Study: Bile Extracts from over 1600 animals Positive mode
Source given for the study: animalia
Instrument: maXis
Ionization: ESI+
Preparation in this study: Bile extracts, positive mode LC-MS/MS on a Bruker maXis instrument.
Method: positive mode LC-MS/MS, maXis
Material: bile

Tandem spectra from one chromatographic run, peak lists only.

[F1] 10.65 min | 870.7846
868.681: 191 / 530.860: 77 / 430.903: 145 / 404.919: 93 / 362.923: 306 / 294.934: 157 / 227.930: 78 / 226.950: 999 / 200.953: 162 / 158.966: 140

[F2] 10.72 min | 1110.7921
702.873: 136 / 634.881: 175 / 566.894: 242 / 498.906: 296 / 431.914: 131 / 430.914: 999 / 362.926: 579 / 226.954: 999 / 226.905: 149 / 158.963: 204

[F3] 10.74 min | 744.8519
741.608: 47 / 404.927: 53 / 336.928: 210 / 270.976: 302 / 269.993: 52 / 268.932: 62 / 226.952: 160 / 200.954: 999 / 158.959: 76 / 135.001: 154

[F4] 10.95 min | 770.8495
430.916: 61 / 362.920: 154 / 362.863: 28 / 294.935: 104 / 227.954: 40 / 226.951: 999 / 158.963: 163

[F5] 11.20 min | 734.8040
430.902: 73 / 380.032: 48 / 362.926: 121 / 329.243: 48 / 294.934: 99 / 264.269: 42 / 255.945: 54 / 226.951: 999 / 200.950: 78 / 158.960: 125

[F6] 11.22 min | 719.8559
717.657: 107 / 717.615: 101 / 352.255: 70 / 311.933: 69 / 244.978: 111 / 243.937: 257 / 226.954: 999 / 176.063: 76 / 158.963: 352 / 135.005: 78

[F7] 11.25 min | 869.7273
869.725: 158 / 867.694: 72 / 634.869: 69 / 430.898: 122 / 362.930: 316 / 289.124: 62 / 227.951: 59 / 226.950: 999 / 200.956: 109 / 158.966: 115

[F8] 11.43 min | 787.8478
380.939: 87 / 362.927: 175 / 312.055: 104 / 244.968: 132 / 243.948: 221 / 243.920: 84 / 226.954: 999 / 176.067: 114 / 158.963: 198 / 135.006: 150

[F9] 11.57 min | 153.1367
153.140: 999 / 125.109: 121 / 111.094: 58 / 98.081: 129 / 96.068: 48

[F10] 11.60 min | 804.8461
801.608: 66 / 670.606: 86 / 566.883: 59 / 430.906: 242 / 362.920: 273 / 294.939: 146 / 226.952: 999 / 226.898: 70 / 158.962: 197 / 158.936: 65

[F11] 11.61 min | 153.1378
153.136: 999 / 125.106: 86 / 96.081: 114

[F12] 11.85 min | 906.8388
566.890: 36 / 498.909: 71 / 430.913: 291 / 364.936: 35 / 363.933: 36 / 362.930: 417 / 294.939: 164 / 227.954: 47 / 226.953: 999 / 158.964: 138

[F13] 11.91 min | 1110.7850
702.874: 194 / 702.845: 204 / 634.856: 229 / 566.894: 377 / 498.900: 417 / 431.913: 153 / 430.914: 999 / 362.917: 692 / 226.954: 822 / 158.960: 141

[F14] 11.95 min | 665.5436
665.542: 999 / 362.932: 81 / 329.236: 64 / 327.218: 119 / 284.015: 57 / 261.135: 62 / 256.956: 73 / 226.949: 919 / 175.964: 66 / 158.963: 407

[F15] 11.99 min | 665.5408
665.545: 476 / 430.892: 76 / 326.946: 74 / 311.291: 54 / 276.229: 72 / 258.039: 57 / 243.940: 60 / 226.949: 999 / 158.964: 292 / 158.929: 60

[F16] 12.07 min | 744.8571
472.904: 217 / 404.913: 212 / 362.920: 117 / 336.924: 517 / 294.932: 110 / 270.974: 282 / 269.978: 110 / 268.934: 125 / 226.950: 601 / 200.953: 999

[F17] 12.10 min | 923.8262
447.917: 123 / 447.887: 117 / 430.925: 101 / 430.888: 150 / 379.910: 196 / 362.918: 89 / 294.942: 137 / 243.937: 107 / 226.950: 999 / 158.971: 97

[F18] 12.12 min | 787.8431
448.945: 86 / 362.927: 122 / 310.930: 83 / 244.979: 94 / 243.944: 188 / 227.954: 92 / 226.950: 999 / 200.945: 143 / 184.071: 255 / 158.965: 299

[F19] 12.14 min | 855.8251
430.909: 121 / 379.926: 218 / 378.914: 96 / 362.916: 172 / 310.936: 183 / 243.933: 247 / 226.954: 999 / 200.952: 199 / 200.921: 107 / 158.965: 224

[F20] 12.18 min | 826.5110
824.509: 654 / 560.253: 145 / 544.254: 139 / 542.252: 351 / 541.247: 122 / 362.919: 113 / 226.950: 999 / 216.926: 367 / 200.947: 229 / 158.963: 208

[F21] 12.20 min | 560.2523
560.259: 999 / 558.229: 39 / 289.900: 11 / 226.949: 69 / 221.919: 11 / 218.908: 10 / 216.919: 30 / 158.962: 48 / 158.929: 11 / 142.938: 13

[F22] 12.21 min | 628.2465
578.262: 38 / 562.264: 116 / 561.259: 301 / 560.254: 999 / 352.896: 33 / 289.908: 32 / 226.949: 480 / 218.920: 138 / 216.920: 213 / 158.963: 238

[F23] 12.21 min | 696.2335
562.248: 70 / 561.256: 159 / 560.257: 741 / 362.918: 93 / 352.888: 66 / 227.949: 83 / 226.949: 999 / 218.922: 155 / 216.919: 295 / 158.963: 263

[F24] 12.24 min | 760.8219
486.262: 196 / 472.905: 88 / 404.916: 157 / 352.894: 143 / 336.928: 300 / 226.950: 999 / 216.919: 169 / 200.951: 406 / 158.964: 139 / 148.000: 124

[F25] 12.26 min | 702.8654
430.916: 33 / 362.927: 114 / 294.938: 43 / 227.955: 42 / 226.952: 999 / 158.965: 223

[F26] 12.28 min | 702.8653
498.906: 23 / 431.915: 25 / 430.912: 146 / 362.927: 317 / 294.937: 77 / 227.953: 25 / 226.951: 999 / 158.965: 107 / 158.937: 22

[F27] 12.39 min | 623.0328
623.035: 833 / 558.011: 267 / 541.005: 115 / 540.004: 999 / 477.990: 374 / 475.995: 244 / 455.984: 159 / 413.974: 127 / 393.973: 183 / 331.941: 121

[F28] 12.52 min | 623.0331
623.031: 999 / 558.018: 371 / 541.008: 144 / 540.006: 962 / 477.987: 470 / 475.993: 251 / 455.987: 205 / 415.971: 157 / 413.980: 152 / 393.972: 237

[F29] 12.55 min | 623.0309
623.031: 997 / 558.015: 323 / 540.006: 999 / 477.986: 357 / 475.996: 236 / 455.989: 203 / 415.971: 166 / 413.978: 176 / 393.966: 186 / 331.953: 115

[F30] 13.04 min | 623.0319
623.032: 837 / 558.015: 298 / 541.005: 143 / 540.006: 999 / 477.986: 367 / 475.996: 218 / 455.986: 243 / 415.970: 168 / 413.977: 141 / 393.970: 250
